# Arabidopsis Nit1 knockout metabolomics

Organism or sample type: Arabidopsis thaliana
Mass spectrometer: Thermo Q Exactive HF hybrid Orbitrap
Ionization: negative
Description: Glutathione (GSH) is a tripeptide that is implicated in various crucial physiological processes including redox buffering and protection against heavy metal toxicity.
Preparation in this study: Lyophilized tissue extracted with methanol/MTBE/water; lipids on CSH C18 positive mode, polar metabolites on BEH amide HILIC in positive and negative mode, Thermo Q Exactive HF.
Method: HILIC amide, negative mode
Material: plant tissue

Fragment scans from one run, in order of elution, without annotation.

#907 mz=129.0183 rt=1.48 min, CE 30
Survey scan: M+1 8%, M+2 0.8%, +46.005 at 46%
67.0176[521];
85.0282[999];
100.9868[469]

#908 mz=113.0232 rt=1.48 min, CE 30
68.9944[999];
85.0282[135];
113.0233[618]

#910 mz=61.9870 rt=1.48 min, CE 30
61.9870[999]

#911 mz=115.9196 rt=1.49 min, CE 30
83.8957[130];
88.0968[142];
115.9191[999]

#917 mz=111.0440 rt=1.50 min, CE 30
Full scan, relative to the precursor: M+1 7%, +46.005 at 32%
83.0126[256];
92.7184[133];
111.0440[999]

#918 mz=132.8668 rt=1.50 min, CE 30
71.0125[44];
115.0025[45];
132.8668[999]

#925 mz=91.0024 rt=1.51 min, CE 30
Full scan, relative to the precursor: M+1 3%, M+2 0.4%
53.2111[968];
59.3457[999]

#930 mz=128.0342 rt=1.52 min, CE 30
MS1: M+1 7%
92.7275[18];
128.0343[999]

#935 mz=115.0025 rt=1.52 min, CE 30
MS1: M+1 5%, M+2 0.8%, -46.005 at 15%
71.0125[999];
115.0025[100]

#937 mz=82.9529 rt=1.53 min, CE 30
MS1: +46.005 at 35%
66.9579[71];
82.9529[999]

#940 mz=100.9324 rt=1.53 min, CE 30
57.0331[55];
59.0125[21];
71.0126[13];
73.0281[26];
100.9324[999]

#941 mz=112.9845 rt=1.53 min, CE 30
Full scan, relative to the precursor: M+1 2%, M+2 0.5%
68.9945[999]

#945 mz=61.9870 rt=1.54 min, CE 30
61.9870[999]

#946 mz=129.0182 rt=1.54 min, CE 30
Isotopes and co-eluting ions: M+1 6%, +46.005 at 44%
67.0178[141];
85.0285[999];
101.9209[112];
104.0914[153];
129.0182[284]

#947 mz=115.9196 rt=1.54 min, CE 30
50.6096[220];
59.1548[245];
69.7532[220];
72.0157[401];
92.4531[211];
115.9195[999]

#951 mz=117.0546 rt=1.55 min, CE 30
59.0126[572];
71.0489[380];
73.0281[389];
99.9246[999];
117.0538[182]

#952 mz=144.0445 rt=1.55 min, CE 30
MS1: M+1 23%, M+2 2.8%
60.0786[5];
144.0445[999]

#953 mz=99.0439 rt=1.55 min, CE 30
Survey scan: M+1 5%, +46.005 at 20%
71.0126[999]

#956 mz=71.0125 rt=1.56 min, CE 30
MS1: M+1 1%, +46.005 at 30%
53.0020[45];
71.0126[999]

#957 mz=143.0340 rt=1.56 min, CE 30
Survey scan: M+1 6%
54.9689[984];
71.0127[999];
91.3359[848];
95.8451[863]

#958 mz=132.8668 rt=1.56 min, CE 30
71.0126[16];
115.0024[59];
132.8667[999]

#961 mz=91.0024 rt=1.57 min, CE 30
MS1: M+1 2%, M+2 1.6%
68.6820[983];
75.4631[999];
87.4616[944]

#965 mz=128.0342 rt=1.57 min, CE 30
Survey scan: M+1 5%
53.2234[15];
58.8542[17];
70.9354[16];
75.5500[14];
76.8297[14];
79.6674[16];
80.5959[19];
128.0342[999]

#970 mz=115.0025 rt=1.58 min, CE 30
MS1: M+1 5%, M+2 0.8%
71.0126[999];
115.0024[92]

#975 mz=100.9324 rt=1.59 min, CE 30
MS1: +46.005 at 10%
59.0124[53];
73.0281[51];
86.0719[14];
100.9324[999]

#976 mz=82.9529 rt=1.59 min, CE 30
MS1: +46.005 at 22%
66.9579[76];
82.9529[999]

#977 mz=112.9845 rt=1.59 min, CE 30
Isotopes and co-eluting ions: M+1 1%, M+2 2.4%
68.9945[999]

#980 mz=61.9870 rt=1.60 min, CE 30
61.9870[999]

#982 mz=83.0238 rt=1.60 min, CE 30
66.9580[458];
83.0238[999]

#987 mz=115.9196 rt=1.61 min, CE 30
72.0161[999];
98.8722[225];
107.0298[235];
115.9199[965]

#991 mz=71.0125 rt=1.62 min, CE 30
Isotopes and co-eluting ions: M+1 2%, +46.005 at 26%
53.0019[29];
53.0832[19];
71.0126[999]

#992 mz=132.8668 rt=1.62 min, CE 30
71.0124[18];
72.9043[9];
115.0025[22];
132.8669[999]

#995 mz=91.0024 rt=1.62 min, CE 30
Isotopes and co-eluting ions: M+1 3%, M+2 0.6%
55.7256[999]

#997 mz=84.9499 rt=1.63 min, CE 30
68.9549[74];
84.9500[999]

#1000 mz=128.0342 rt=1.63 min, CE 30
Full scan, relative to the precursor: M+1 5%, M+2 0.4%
50.2946[20];
109.9880[18];
128.0342[999]

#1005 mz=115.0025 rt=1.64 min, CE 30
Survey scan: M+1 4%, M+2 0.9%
71.0126[999];
115.0026[96]

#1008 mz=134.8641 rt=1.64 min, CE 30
134.8326[7];
134.8644[999];
134.8935[123]

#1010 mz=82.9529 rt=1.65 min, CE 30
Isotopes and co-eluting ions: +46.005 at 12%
66.9579[74];
82.9529[999]

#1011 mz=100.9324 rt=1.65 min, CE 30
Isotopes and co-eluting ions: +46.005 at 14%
59.0125[32];
73.0282[82];
100.9323[999]

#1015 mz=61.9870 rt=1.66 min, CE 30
61.9870[999]

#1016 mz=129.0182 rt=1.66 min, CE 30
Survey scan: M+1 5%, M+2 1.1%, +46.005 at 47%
57.0336[106];
73.0282[233];
85.0283[999];
90.9342[65];
129.0189[119]

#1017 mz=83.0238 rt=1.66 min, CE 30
66.9579[585];
83.0238[999]

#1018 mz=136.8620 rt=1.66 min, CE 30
93.0340[33];
93.0445[105];
136.8618[999]

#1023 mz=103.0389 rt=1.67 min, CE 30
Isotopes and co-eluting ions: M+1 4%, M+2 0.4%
73.0282[999];
103.0390[122]

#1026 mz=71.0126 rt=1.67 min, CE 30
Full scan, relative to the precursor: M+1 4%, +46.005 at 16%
59.5549[23];
64.0365[24];
66.5730[24];
71.0125[999]

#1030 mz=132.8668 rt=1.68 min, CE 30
132.8668[999];
132.8905[11]

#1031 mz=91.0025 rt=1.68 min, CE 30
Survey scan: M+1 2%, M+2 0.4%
58.7617[827];
73.3295[999];
75.8891[861]

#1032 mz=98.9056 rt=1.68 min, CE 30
71.0126[64];
88.0207[18];
98.9056[999]

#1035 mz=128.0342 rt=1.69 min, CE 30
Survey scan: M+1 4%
60.9191[22];
110.8430[22];
128.0343[999]

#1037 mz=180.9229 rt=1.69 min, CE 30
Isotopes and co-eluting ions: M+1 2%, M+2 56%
83.0238[999];
92.9188[80];
112.9214[178];
136.9090[43];
137.0233[113];
166.0267[135];
180.9230[518]

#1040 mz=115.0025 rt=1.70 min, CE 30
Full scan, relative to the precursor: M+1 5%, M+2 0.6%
71.0126[999];
115.0027[87]

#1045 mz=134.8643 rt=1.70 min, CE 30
134.8644[999];
134.8935[88]

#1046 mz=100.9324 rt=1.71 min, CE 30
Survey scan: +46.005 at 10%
59.0125[19];
59.9786[17];
73.0281[35];
100.9324[999]

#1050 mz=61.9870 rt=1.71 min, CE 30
61.9870[999]

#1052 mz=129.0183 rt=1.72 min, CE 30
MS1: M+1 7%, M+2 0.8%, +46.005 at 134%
57.0334[100];
77.8986[95];
85.0283[999];
129.0183[169]

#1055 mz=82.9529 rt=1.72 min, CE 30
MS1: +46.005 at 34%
66.9580[75];
82.9529[999]

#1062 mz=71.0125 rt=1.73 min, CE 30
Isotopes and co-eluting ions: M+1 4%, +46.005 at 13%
66.3570[23];
71.0126[999]

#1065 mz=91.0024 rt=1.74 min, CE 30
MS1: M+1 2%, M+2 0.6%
66.0210[984];
83.0779[999]

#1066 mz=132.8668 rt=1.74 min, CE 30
71.0124[15];
112.0907[8];
115.0030[29];
132.8669[999]

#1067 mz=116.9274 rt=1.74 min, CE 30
73.0283[23];
99.9246[189];
116.9274[999]

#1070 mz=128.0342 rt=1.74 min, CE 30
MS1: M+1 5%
63.7776[17];
86.4906[18];
128.0342[999]

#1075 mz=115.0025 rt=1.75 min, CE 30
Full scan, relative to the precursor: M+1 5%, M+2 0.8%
71.0126[999];
115.0027[90]

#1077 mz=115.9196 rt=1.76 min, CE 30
72.0157[999];
115.9198[763]

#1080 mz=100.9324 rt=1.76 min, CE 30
73.0279[18];
100.9324[999]

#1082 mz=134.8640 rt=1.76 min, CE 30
54.9881[7];
63.0569[7];
134.8644[999]

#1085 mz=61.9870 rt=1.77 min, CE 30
61.9870[999]

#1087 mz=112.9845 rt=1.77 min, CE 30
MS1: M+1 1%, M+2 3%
68.9945[999];
92.5291[48];
93.7816[49]

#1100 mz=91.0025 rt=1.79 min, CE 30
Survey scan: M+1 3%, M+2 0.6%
55.1053[864];
56.2951[999]

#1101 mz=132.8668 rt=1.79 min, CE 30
71.0128[9];
115.0025[16];
129.9511[8];
132.8669[999]

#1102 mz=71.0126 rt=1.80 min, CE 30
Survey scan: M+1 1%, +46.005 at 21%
53.0019[50];
53.8348[30];
71.0126[999]

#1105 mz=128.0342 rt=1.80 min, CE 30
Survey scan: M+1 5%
52.9179[17];
72.4872[21];
128.0342[999]

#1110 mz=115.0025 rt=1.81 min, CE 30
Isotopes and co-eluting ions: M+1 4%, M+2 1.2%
71.0126[999];
115.0022[119]

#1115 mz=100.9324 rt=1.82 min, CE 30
59.0125[15];
73.0282[20];
79.9640[11];
100.9324[999]

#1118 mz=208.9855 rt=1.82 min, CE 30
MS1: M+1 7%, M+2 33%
110.9563[659];
121.0281[580];
132.8714[447];
142.9973[999];
208.9864[710]

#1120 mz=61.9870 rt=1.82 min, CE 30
61.9870[999]

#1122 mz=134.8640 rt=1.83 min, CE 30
134.8644[999];
134.8936[230]

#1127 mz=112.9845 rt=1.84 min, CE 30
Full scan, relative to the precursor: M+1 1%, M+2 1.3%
68.9945[999];
70.1426[41];
73.3582[41]

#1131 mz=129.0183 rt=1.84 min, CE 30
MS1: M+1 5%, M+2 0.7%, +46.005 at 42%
57.0332[999];
67.0177[343];
67.9156[179]

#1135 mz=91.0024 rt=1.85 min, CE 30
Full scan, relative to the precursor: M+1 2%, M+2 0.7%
51.7820[992];
61.9439[898];
72.4440[999];
89.1733[867]

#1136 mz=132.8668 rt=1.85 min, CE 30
71.0125[23];
77.9888[5];
115.0023[26];
132.8668[999]

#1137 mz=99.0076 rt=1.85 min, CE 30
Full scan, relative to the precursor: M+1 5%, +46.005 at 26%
52.9590[93];
71.0125[999];
99.0077[91]

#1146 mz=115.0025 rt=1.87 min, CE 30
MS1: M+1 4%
69.8567[94];
71.0126[999];
76.5506[77];
85.3234[75];
115.0025[177]

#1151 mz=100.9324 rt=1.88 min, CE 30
59.0126[23];
59.0577[12];
73.0283[54];
82.8667[15];
100.9324[999]

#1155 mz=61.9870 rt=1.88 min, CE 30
61.9870[999]

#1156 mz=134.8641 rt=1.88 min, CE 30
134.8340[6];
134.8643[999];
134.8935[118]

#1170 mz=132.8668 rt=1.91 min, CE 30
71.0125[6];
115.0025[16];
132.8668[999]

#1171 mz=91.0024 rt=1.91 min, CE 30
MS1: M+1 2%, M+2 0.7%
64.3532[999];
64.7428[861]

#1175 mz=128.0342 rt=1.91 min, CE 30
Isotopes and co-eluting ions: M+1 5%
51.2323[18];
56.6189[19];
59.2550[17];
70.4680[17];
82.5987[19];
102.7610[18];
126.0299[20];
128.0343[999]

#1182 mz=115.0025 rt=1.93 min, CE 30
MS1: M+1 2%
66.8796[147];
71.0125[999];
81.5641[175];
90.2314[139];
111.5769[136]

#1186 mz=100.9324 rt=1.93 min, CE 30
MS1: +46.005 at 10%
54.9803[17];
63.0567[20];
100.9324[999]

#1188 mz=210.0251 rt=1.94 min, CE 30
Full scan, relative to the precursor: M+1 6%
61.9870[999]

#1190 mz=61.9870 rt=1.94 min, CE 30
61.9870[999]

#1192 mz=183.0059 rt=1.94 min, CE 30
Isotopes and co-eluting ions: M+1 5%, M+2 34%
96.0442[999];
138.0433[705];
139.0037[764];
139.0504[885];
183.0072[962]

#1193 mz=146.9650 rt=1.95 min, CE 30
55.0175[216];
61.9870[999];
129.0180[81]

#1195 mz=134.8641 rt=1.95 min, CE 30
134.8643[999];
134.8936[198]

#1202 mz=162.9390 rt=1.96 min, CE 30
61.9871[999]

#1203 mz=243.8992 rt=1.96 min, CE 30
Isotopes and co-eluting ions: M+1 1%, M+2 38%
61.9870[999];
197.9060[432];
243.8995[424]

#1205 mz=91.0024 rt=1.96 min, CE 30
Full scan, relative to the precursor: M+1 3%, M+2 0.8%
71.2008[909];
79.4824[999]

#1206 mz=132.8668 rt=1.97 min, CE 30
71.0125[7];
115.0026[9];
132.8668[999]

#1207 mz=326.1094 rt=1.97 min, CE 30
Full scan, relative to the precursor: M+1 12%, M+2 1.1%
61.9870[999]
